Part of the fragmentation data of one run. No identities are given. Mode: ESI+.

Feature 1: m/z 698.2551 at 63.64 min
mz = np.array([221.0848, 225.0434, 149.0452, 239.0954, 281.0516, 299.0623, 295.1035, 369.1225, 207.0328, 355.0709, 147.0660, 167.0557, 313.1143, 209.0120, 227.0227, 285.0099, 359.0294, 341.0185, 415.0377])
ab = np.array([100, 69, 52, 40, 38, 36, 36, 16, 13, 10, 9, 9, 5, 4, 2, 2, 2, 2, 1])

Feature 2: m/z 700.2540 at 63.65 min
mz = np.array([221.0845, 225.0431, 149.0449, 239.0951, 223.0811, 281.0513, 299.0620, 295.1032, 222.0850, 227.0393, 226.0433, 297.1007, 301.0590, 283.0485, 207.0325, 282.0515, 241.0918, 300.0626, 296.1042, 147.0657, 151.0417, 167.0555, 240.0956, 371.1202, 369.1218, 150.0439, 357.0677, 370.1223])
ab = np.array([100, 72, 64, 37, 33, 30, 28, 27, 25, 22, 18, 18, 17, 16, 15, 12, 12, 12, 11, 11, 11, 11, 10, 10, 10, 8, 7, 5])

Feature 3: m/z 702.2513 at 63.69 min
mz = np.array([221.0845, 223.0808, 149.0449, 225.0434, 227.0398, 239.0948, 151.0417, 283.0484, 222.0852, 226.0435, 301.0597, 241.0918, 281.0510, 299.0619, 297.0999, 300.0630, 282.0515, 224.0822, 150.0441, 295.1044, 371.1163, 167.0560, 240.0967, 296.1027, 207.0330, 147.0659, 357.0671, 228.0376])
ab = np.array([100, 80, 77, 73, 55, 41, 39, 39, 37, 35, 33, 27, 26, 24, 20, 18, 18, 18, 17, 17, 14, 14, 14, 13, 12, 12, 11, 10])

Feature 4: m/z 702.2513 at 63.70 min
mz = np.array([371.1497, 685.2003, 297.0762, 223.0234, 221.0601, 372.1299, 295.0789, 296.0880, 373.1218, 370.1579, 684.0932, 222.0440, 369.1771, 298.0815, 299.0914, 225.0110, 445.1592, 224.0218, 226.9908, 447.2338, 446.1874, 283.0226, 238.9869, 208.9537, 206.9877, 241.0490, 281.1026, 226.0182])
ab = np.array([100, 94, 89, 56, 55, 50, 47, 46, 44, 42, 42, 37, 31, 30, 22, 19, 16, 15, 13, 13, 12, 12, 11, 11, 11, 10, 8, 7])

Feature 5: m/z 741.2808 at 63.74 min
mz = np.array([370.4355, 681.6366, 600.6304, 723.8020, 608.7376, 617.5645, 682.5151, 609.8822, 624.9581, 697.3270, 722.8550, 629.7229, 604.5963, 705.7888, 322.3728, 601.3809, 439.4351, 405.1830, 594.7128, 470.4827, 698.9063, 365.6823, 566.5521, 558.7881, 621.5503, 685.7462, 209.1578, 548.3851])
ab = np.array([100, 34, 17, 15, 14, 12, 12, 10, 9, 9, 9, 8, 7, 7, 6, 6, 6, 6, 6, 5, 5, 5, 5, 5, 5, 4, 4, 4])

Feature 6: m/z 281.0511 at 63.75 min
mz = np.array([263.2380, 221.2001, 264.1977, 167.0996, 245.1165, 225.2435, 207.1270, 116.9817, 235.1273, 209.1526, 267.2049, 223.2274, 219.2379, 266.2741, 122.9710, 149.1733, 194.2484, 109.1372, 169.1417, 143.1495, 175.1195, 206.1613, 153.1050, 155.1591, 95.1035, 170.1301, 136.9662, 151.1514])
ab = np.array([100, 24, 22, 21, 16, 14, 11, 11, 11, 10, 10, 10, 9, 8, 7, 6, 6, 5, 5, 5, 5, 5, 4, 3, 3, 3, 3, 3])

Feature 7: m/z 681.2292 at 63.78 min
mz = np.array([662.7791, 663.8768, 625.5553, 382.4681, 664.6758, 622.6909, 576.6083, 575.6256, 407.4131, 623.7159, 381.4172, 593.3860, 604.6318, 624.6183, 648.6970, 638.8776, 410.7585, 409.4323, 621.8308, 239.2847, 548.5958, 603.8459, 647.7765, 425.9769, 644.6501, 445.8706, 557.5997, 412.6836])
ab = np.array([100, 94, 60, 26, 24, 23, 19, 18, 16, 14, 12, 12, 12, 9, 8, 8, 8, 8, 7, 6, 6, 6, 6, 6, 6, 6, 5, 5])

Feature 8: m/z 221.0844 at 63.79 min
mz = np.array([203.2449, 73.1070, 193.0181, 207.1511, 192.1569, 149.0481, 204.1187, 74.0293, 163.0404, 161.1292, 81.0088, 165.0608])
ab = np.array([100, 61, 61, 46, 32, 32, 30, 29, 26, 21, 20, 10])

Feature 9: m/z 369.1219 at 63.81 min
mz = np.array([149.0450, 281.0513, 299.0620, 167.0555, 147.0658, 324.3263, 225.0431])
ab = np.array([100, 43, 43, 17, 17, 5, 4])

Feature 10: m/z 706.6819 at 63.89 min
mz = np.array([580.4743, 184.0841, 706.6750, 688.8816, 648.6746, 689.7509, 630.7632, 579.4515, 565.6395, 601.6114, 687.9705, 581.4397, 454.4312, 407.3631, 409.3898, 453.3501, 671.6254, 661.9604, 450.5384, 649.3721, 619.6562, 564.5616, 374.2960, 645.7756, 647.0540, 354.8979, 670.6625, 631.7692])
ab = np.array([100, 63, 50, 45, 43, 35, 28, 23, 15, 12, 11, 8, 8, 8, 7, 7, 6, 5, 4, 4, 3, 3, 3, 3, 3, 3, 3, 2])

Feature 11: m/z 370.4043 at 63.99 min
mz = np.array([352.4385, 353.4315, 283.3181, 282.3609, 300.4061, 301.4044, 284.3999])
ab = np.array([100, 40, 7, 4, 3, 3, 2])

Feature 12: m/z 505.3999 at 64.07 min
mz = np.array([487.5189, 488.3646, 151.0713, 469.5303, 449.3918, 123.0706, 179.2290, 445.4523, 193.1662, 431.5111, 497.4599, 421.4270, 295.3113, 137.0894, 496.7419, 407.4229, 375.4000, 165.1241, 249.2257, 235.2627, 309.2552, 109.0464, 195.1421, 411.3574, 401.4467, 447.4433, 404.3675, 167.1615])
ab = np.array([100, 15, 11, 11, 9, 8, 8, 8, 8, 7, 6, 6, 6, 6, 6, 5, 5, 5, 4, 4, 4, 4, 4, 4, 4, 4, 3, 3])

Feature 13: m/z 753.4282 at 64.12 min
mz = np.array([379.3767, 361.4057, 736.3077, 340.0116, 735.0213, 277.2822, 265.2907])
ab = np.array([100, 35, 27, 24, 2, 1, 1])

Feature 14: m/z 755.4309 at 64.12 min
mz = np.array([379.3822, 381.4203, 380.4305, 738.4809, 361.4354, 362.4182, 363.4256, 341.9872, 339.9853, 737.6106, 341.0724, 695.6511, 696.6462, 693.0931, 698.6828, 251.2948, 265.3279, 454.5288, 711.8298, 736.3804, 169.0997, 630.8833, 481.5803, 396.4803, 222.1585, 385.8458, 184.0558, 263.1765])
ab = np.array([100, 70, 51, 46, 37, 24, 24, 22, 18, 16, 10, 7, 4, 3, 3, 3, 2, 2, 2, 2, 2, 2, 2, 2, 2, 2, 2, 2])

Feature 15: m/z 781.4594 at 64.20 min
mz = np.array([184.0734, 146.9818, 164.0082, 597.4819, 404.3055, 737.5448, 598.5007, 120.9660, 389.3038, 413.3106, 738.5498, 185.0772, 575.5028, 390.3109, 576.5036, 95.0853, 335.3299, 264.2704, 413.8095, 404.8062, 721.4767, 639.5598, 617.6008, 441.2374, 145.9976, 656.6272, 437.8643, 651.4972])
ab = np.array([100, 37, 17, 17, 13, 12, 11, 11, 10, 9, 8, 8, 8, 7, 6, 4, 4, 4, 4, 4, 4, 3, 3, 3, 2, 2, 2, 2])

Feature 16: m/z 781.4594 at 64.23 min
mz = np.array([721.5557, 392.2877, 722.5695, 737.5896, 389.4328, 393.4329, 738.7141, 762.8674, 763.7871, 420.4088, 597.6071, 639.7601, 390.4290, 184.0461, 598.6309, 640.6077, 421.3987, 656.7520, 746.7310, 361.3625, 414.3724, 657.7848, 764.7665, 618.7980, 683.7937, 655.7805, 394.3896, 526.3856])
ab = np.array([100, 96, 75, 72, 41, 36, 32, 28, 23, 22, 20, 20, 19, 18, 17, 14, 10, 7, 6, 5, 5, 4, 4, 4, 4, 4, 3, 3])

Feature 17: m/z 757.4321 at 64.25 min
mz = np.array([697.6434, 698.6431, 739.7908, 738.7651, 640.7513, 184.1018, 740.5961, 633.6867, 362.3771, 379.7455, 625.8625, 382.4002, 342.0823, 626.8993, 616.7662, 343.1306, 573.5469, 210.2119, 615.7731, 574.6884, 713.6998, 361.3303, 401.4568, 725.7505, 433.4041, 669.8453, 683.8920, 517.5741])
ab = np.array([100, 38, 36, 20, 16, 14, 13, 11, 11, 9, 9, 7, 7, 5, 5, 5, 5, 3, 3, 3, 3, 3, 3, 3, 3, 3, 3, 3])

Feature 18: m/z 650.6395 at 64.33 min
mz = np.array([632.6346, 284.2951, 266.2847, 302.3056, 614.6238, 366.3733, 650.6421, 349.3471, 95.0854, 109.1012, 97.1011, 254.2844])
ab = np.array([100, 34, 17, 8, 7, 3, 2, 2, 2, 2, 1, 1])

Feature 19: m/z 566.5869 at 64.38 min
mz = np.array([267.2482, 300.3117, 548.6221, 549.6185, 295.2763, 239.1721, 323.3408, 537.7285, 284.2567, 268.2299, 282.2955])
ab = np.array([100, 16, 12, 4, 3, 3, 1, 1, 1, 1, 1])

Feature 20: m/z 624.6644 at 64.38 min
mz = np.array([624.6652, 606.6184, 284.2954, 607.6214, 340.3580, 266.2849, 302.3058, 588.6072, 285.2987, 312.3265, 341.3614, 95.0854, 352.3943, 109.1012, 368.3896, 296.3317, 267.2880, 589.6093, 254.2849, 97.1011, 123.1171])
ab = np.array([100, 71, 29, 15, 14, 14, 7, 5, 3, 2, 2, 2, 1, 1, 1, 1, 1, 1, 1, 1, 1])

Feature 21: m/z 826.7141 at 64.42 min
mz = np.array([685.7704, 767.7583, 808.9011, 184.0546, 646.8221, 768.7540, 185.1184, 641.8632, 643.7834, 766.6565, 809.9061, 684.5372, 664.8657, 625.8542, 736.7136, 783.8022, 186.1051, 504.6171, 790.9384, 340.1905, 686.8777, 543.9210, 358.1889])
ab = np.array([100, 44, 33, 25, 9, 5, 4, 3, 3, 3, 2, 2, 2, 2, 2, 1, 1, 1, 1, 1, 1, 1, 1])

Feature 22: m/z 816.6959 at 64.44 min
mz = np.array([183.9891, 184.9828, 798.8558, 185.9933, 757.7761, 631.7089, 757.0767, 799.8208, 675.7247, 685.4346, 773.8504, 758.8550, 186.9620, 692.6853, 633.6577])
ab = np.array([100, 26, 26, 11, 9, 5, 4, 3, 2, 2, 2, 2, 2, 1, 1])

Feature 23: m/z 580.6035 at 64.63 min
mz = np.array([545.6647, 563.6758, 562.7483, 534.7362, 527.6576, 167.1057, 506.7229, 561.9756, 123.0259, 423.5154, 487.6779, 191.1870, 314.3275, 522.7585, 454.2723, 520.7225, 564.3781, 537.7120, 572.0173])
ab = np.array([100, 36, 16, 11, 11, 5, 4, 3, 3, 3, 3, 2, 2, 2, 1, 1, 1, 1, 1])

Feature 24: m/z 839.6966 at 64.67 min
mz = np.array([184.0151, 780.7220, 821.7975, 792.6146, 762.6160, 779.7627, 659.8294, 654.7751, 781.6858, 822.7197, 754.7402, 783.6987, 656.1758, 774.8337, 698.8115, 469.6601, 185.0267, 677.6273])
ab = np.array([100, 37, 35, 21, 11, 8, 4, 4, 3, 3, 2, 2, 2, 2, 2, 2, 2, 1])

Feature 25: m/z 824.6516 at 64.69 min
mz = np.array([183.9565, 765.6177, 683.7318, 641.7098, 781.7438, 185.0005, 806.9194, 510.4444, 794.8989, 551.7296, 186.0800, 619.6830, 764.1128, 806.2449, 766.8994, 815.6512, 556.5733, 736.8287])
ab = np.array([100, 66, 18, 16, 11, 3, 2, 2, 2, 2, 1, 1, 1, 1, 1, 1, 1, 1])

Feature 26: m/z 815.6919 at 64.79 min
mz = np.array([183.9875, 797.8656, 184.9938, 185.9594, 796.6548])
ab = np.array([100, 21, 15, 5, 1])

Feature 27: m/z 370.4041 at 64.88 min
mz = np.array([300.3689, 314.3347, 282.3320])
ab = np.array([100, 4, 1])

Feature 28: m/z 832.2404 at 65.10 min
mz = np.array([355.0704, 221.0845, 281.0513, 299.0620, 149.0450, 415.0371, 359.0288, 285.0098, 341.0180, 225.0432, 239.0952, 400.9851, 344.9768, 266.9992, 429.0894, 167.0555, 147.0659, 326.9660, 418.9961, 207.0326, 184.0739, 295.1031, 489.0546, 475.0034, 460.9516, 373.0835, 223.0633])
ab = np.array([100, 42, 40, 36, 32, 23, 22, 22, 21, 18, 18, 11, 8, 6, 6, 6, 6, 4, 4, 4, 3, 2, 2, 2, 2, 1, 1])

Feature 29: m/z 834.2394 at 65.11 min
mz = np.array([355.0700, 357.0673, 221.0845, 149.0448, 281.0511, 356.0707, 299.0616, 285.0100, 239.0951, 225.0429, 359.0289, 341.0174, 300.0626, 283.0483, 282.0518, 415.0374, 417.0350, 301.0587, 343.0160, 222.0849, 361.0255, 360.0291, 287.0072, 223.0802, 416.0368, 402.9824, 147.0654, 286.0098])
ab = np.array([100, 76, 63, 56, 48, 48, 45, 31, 27, 25, 24, 23, 22, 20, 19, 18, 18, 16, 15, 15, 13, 13, 12, 11, 10, 10, 9, 9])

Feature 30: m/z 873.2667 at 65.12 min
mz = np.array([813.8948, 184.0953, 814.8889, 854.9852, 687.8703, 855.9366, 599.6251, 812.6895, 689.6923, 506.4125, 829.7103, 519.7960, 598.6445, 658.8547, 840.8875, 634.6863, 647.7604, 490.4883, 817.4874, 688.7876, 644.8953, 860.2225, 839.9662, 602.6252, 672.7879, 606.6050, 839.3469, 652.6982])
ab = np.array([100, 42, 40, 30, 30, 15, 13, 12, 9, 9, 7, 7, 7, 6, 6, 6, 6, 5, 5, 5, 5, 5, 5, 4, 4, 4, 4, 4])

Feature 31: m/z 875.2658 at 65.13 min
mz = np.array([831.6931, 733.7838, 734.8336, 832.6916, 816.6949, 690.8537, 815.8377, 858.0617, 689.8562, 857.1155, 637.5420, 599.5033, 692.8099, 639.6822, 184.0807, 691.8264, 716.7195, 751.7663, 506.9272, 601.6719, 835.9233, 608.8811, 824.7428, 590.4323, 186.0862, 275.7863, 840.3696, 310.1293])
ab = np.array([100, 85, 70, 44, 28, 25, 24, 20, 19, 17, 15, 13, 13, 11, 11, 10, 9, 9, 8, 8, 7, 6, 6, 6, 6, 5, 5, 5])

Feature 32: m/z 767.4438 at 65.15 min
mz = np.array([393.4593, 375.4457, 749.9878, 340.0579, 707.6539, 750.6406, 708.7560, 626.6598, 711.7180, 625.6713, 710.7330, 748.8773, 669.6440, 723.5709, 184.0402, 291.3432, 265.3008, 747.9268, 279.1964, 496.5174, 293.3661, 621.9839, 642.7977, 643.7960, 709.9287, 721.9222, 655.6040, 642.1511])
ab = np.array([100, 48, 32, 24, 24, 20, 10, 10, 9, 7, 7, 6, 4, 4, 4, 3, 2, 2, 2, 2, 2, 2, 2, 2, 2, 2, 2, 1])

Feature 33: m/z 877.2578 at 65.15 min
mz = np.array([251.0949, 184.0734, 225.0436, 252.0961, 223.0637, 735.6234, 281.0516, 221.0843, 149.0448, 299.0621, 185.0762, 164.0086, 224.0642, 207.0326, 736.6389, 226.0410, 833.6017, 282.0524, 427.8887, 369.1237, 445.5068, 456.0327, 239.0951, 634.4982, 359.1525, 411.9920, 323.1797, 492.1296])
ab = np.array([100, 74, 36, 33, 31, 13, 12, 11, 11, 10, 8, 8, 7, 6, 6, 5, 5, 5, 5, 4, 4, 4, 4, 4, 4, 4, 4, 4])

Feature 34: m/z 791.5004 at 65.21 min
mz = np.array([184.0735, 185.0770, 186.0778, 322.0140, 124.9997, 109.1011, 95.0853, 97.1009, 111.1169, 123.1166, 606.5531])
ab = np.array([100, 25, 13, 6, 3, 3, 2, 2, 1, 1, 1])

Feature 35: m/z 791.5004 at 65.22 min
mz = np.array([184.0222, 435.4976, 417.4980, 185.0019, 606.6880, 322.0402, 773.9999, 772.7656, 185.9990, 774.6386, 605.7045, 761.6266, 649.7073, 747.5608, 731.6791, 666.7693, 667.6741, 650.5677, 333.3388, 319.2884, 732.6517, 526.4867, 525.5345, 735.6923, 305.2797, 235.2405])
ab = np.array([100, 80, 44, 24, 23, 18, 11, 9, 7, 7, 5, 4, 3, 3, 3, 3, 2, 2, 2, 1, 1, 1, 1, 1, 1, 1])

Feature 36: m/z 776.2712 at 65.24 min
mz = np.array([221.0850, 149.0452, 223.0817, 225.0435, 222.0855, 227.0399, 184.0738, 239.0955, 226.0436, 283.0490, 301.0596, 151.0419, 241.0921, 281.0516, 297.1013, 299.0623, 240.0961, 282.0521, 295.1037, 300.0627, 652.6020, 150.0442, 224.0826, 296.1045, 167.0557, 207.0328, 147.0660, 371.1207])
ab = np.array([100, 73, 69, 67, 48, 48, 46, 38, 30, 30, 29, 28, 28, 25, 23, 22, 20, 18, 18, 18, 16, 15, 14, 13, 13, 13, 12, 11])

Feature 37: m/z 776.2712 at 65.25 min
mz = np.array([371.2131, 297.1409, 221.1023, 759.1248, 223.0857, 652.7628, 295.1487, 370.2154, 296.1559, 372.1978, 369.1825, 222.1018, 373.1829, 225.0698, 298.1281, 283.1009, 299.1126, 224.0793, 445.2593, 209.0396, 281.0889, 184.0513, 207.0345, 227.0667, 239.0977, 282.1019, 241.0984, 757.7274])
ab = np.array([100, 72, 69, 68, 60, 58, 52, 51, 43, 43, 43, 42, 34, 25, 25, 20, 19, 17, 16, 16, 15, 15, 15, 14, 12, 11, 11, 10])

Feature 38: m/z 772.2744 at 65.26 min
mz = np.array([221.0846, 225.0432, 149.0450, 239.0952, 281.0514, 299.0620, 295.1033, 207.0326, 369.1221, 355.0704, 167.0555, 147.0657, 184.0736, 209.0117, 313.1142, 285.0102, 227.0224, 359.0293, 341.0191, 415.0372, 266.9992])
ab = np.array([100, 64, 47, 38, 35, 32, 27, 12, 11, 11, 8, 7, 5, 4, 3, 3, 2, 2, 2, 1, 1])

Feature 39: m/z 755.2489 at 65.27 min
mz = np.array([146.9818, 184.0736, 571.4712, 549.4847, 572.4696, 645.4694, 470.1653, 714.8948, 598.7810, 110.0829, 275.2810, 485.4904, 219.9541, 163.9771, 439.5370, 360.7540])
ab = np.array([100, 70, 45, 26, 19, 11, 9, 9, 9, 8, 8, 8, 8, 8, 8, 7])

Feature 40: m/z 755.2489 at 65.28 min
mz = np.array([695.5679, 696.6205, 737.7994, 571.6361, 698.5994, 624.8310, 736.7784, 614.7655, 630.7347, 379.2752, 699.6094, 572.6449, 613.7366, 184.0138, 497.6761, 719.8953, 394.3716, 697.7057, 623.8080, 711.7448, 657.6763, 475.7678, 631.8230, 553.7996, 739.1512, 656.8511, 712.6627, 667.8487])
ab = np.array([100, 40, 38, 20, 19, 18, 16, 14, 8, 8, 8, 8, 7, 6, 6, 5, 5, 5, 4, 4, 4, 4, 3, 3, 3, 3, 3, 3])

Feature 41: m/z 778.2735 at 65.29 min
mz = np.array([653.6042, 184.0735, 654.6119, 146.9819, 185.0773, 613.6086, 652.5913, 186.0778, 527.8813, 583.9162, 581.5908, 526.2809, 210.0388])
ab = np.array([100, 99, 26, 21, 14, 4, 4, 3, 2, 2, 2, 2, 2])

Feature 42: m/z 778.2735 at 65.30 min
mz = np.array([653.7206, 223.0384, 371.1713, 297.0838, 373.1506, 372.1581, 654.7158, 761.3644, 221.0767, 298.1087, 299.1000, 222.0621, 225.0412, 296.0709, 370.1544, 224.0302, 760.5695, 283.0999, 226.9779, 374.1382, 184.0640, 295.1119, 208.9667, 369.1310, 447.2204, 300.0750, 241.1121, 652.8122])
ab = np.array([100, 60, 60, 57, 55, 50, 48, 41, 38, 36, 32, 27, 25, 25, 24, 23, 20, 19, 17, 17, 16, 16, 16, 12, 12, 11, 11, 10])

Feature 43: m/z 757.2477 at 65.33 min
mz = np.array([184.0735, 146.9819, 573.4877, 185.0762, 551.4971, 574.4775, 444.6599, 505.5613, 183.7809, 247.7778, 616.5565, 335.9219, 286.3083])
ab = np.array([100, 33, 14, 8, 7, 6, 5, 4, 4, 4, 4, 4, 4])

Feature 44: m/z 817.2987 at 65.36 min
mz = np.array([184.0724, 185.0976, 798.7813, 757.5632, 799.8598, 758.7770, 186.1067, 633.6728, 634.5597, 561.3486, 692.8009, 632.9482, 397.4467, 773.0884, 671.7903, 456.5494, 630.7724, 760.8699, 529.9288, 645.6910, 603.0838, 693.7474, 800.8990, 656.8229, 478.5201, 770.8449, 782.1955])
ab = np.array([100, 19, 19, 16, 12, 9, 7, 2, 2, 2, 2, 2, 2, 2, 1, 1, 1, 1, 1, 1, 1, 1, 1, 1, 1, 1, 1])

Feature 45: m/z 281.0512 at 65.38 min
mz = np.array([263.2266, 245.2299, 267.1630, 264.3044, 150.0589, 246.2129, 125.0901, 221.2213, 238.0831, 222.1217, 171.1968, 147.1903, 197.2116, 195.1193, 169.0747, 177.1317, 223.1364, 198.2222, 109.0595, 111.1052, 185.1155, 192.1474, 217.2703, 265.1830, 151.1360, 123.0160, 189.2001, 175.1747])
ab = np.array([100, 24, 11, 10, 7, 7, 6, 5, 5, 5, 5, 5, 5, 5, 5, 4, 3, 3, 3, 3, 3, 3, 2, 2, 2, 2, 1, 1])

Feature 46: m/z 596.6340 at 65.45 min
mz = np.array([579.7106, 578.7412, 561.7571, 201.1053, 577.7858, 324.3842, 296.3362, 538.6832, 173.0009, 543.6390, 272.3310, 521.7663, 268.2737, 541.0969, 560.6936, 297.3409, 295.3425])
ab = np.array([100, 72, 37, 20, 18, 16, 14, 12, 9, 9, 8, 7, 7, 6, 5, 5, 4])

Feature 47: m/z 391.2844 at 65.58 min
mz = np.array([279.1041, 148.9445, 113.0447, 166.9334, 261.0179, 71.0388, 373.3047])
ab = np.array([100, 99, 29, 24, 15, 10, 4])

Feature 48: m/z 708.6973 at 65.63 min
mz = np.array([650.7284, 632.6802, 663.6523, 691.6276, 690.7441, 409.3639, 603.6964, 652.5979, 411.4712, 663.0453, 645.8063, 689.9226, 673.7766, 651.6071, 407.4724, 184.0568, 435.3157, 621.1940, 575.6678, 437.4526, 621.8373, 581.4897, 653.3129, 700.2922, 465.3918, 648.8475, 672.7939, 379.3684])
ab = np.array([100, 87, 70, 34, 27, 27, 22, 19, 12, 7, 7, 6, 6, 5, 5, 5, 4, 4, 4, 4, 4, 3, 3, 3, 3, 2, 2, 2])

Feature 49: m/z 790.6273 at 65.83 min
mz = np.array([184.0449, 185.0109, 605.7869, 772.9168, 666.7336, 771.7824, 649.7098, 186.0105, 747.6800, 773.8907, 731.7039])
ab = np.array([100, 18, 16, 6, 5, 3, 3, 3, 2, 1, 1])

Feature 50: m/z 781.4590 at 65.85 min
mz = np.array([407.4671, 389.4039, 340.0049, 764.4935, 406.8478, 763.7765, 762.7892, 333.3753, 277.2772, 293.3249, 761.8312, 209.2233, 639.6532, 305.3568, 195.2043])
ab = np.array([100, 47, 18, 18, 9, 6, 2, 2, 2, 2, 1, 1, 1, 1, 1])

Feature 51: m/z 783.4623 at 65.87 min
mz = np.array([723.5858, 724.6028, 407.3798, 409.4826, 408.4728, 599.6121, 389.4366, 391.4375, 765.8232, 183.9813, 600.6024, 390.4724, 340.0329, 766.5352, 342.0928, 341.0220, 764.7429, 725.8508, 577.6775, 526.4413, 641.7438, 726.7696])
ab = np.array([100, 43, 29, 22, 21, 17, 15, 10, 10, 10, 9, 8, 7, 7, 4, 4, 3, 2, 2, 1, 1, 1])

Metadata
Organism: Homo sapiens
Mass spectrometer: LTQ Orbitrap Velos
Treatment: icMERS-CoV infection
Method: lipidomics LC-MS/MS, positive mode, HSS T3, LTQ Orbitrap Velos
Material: primary lung fibroblasts
Time: 0 h
Title: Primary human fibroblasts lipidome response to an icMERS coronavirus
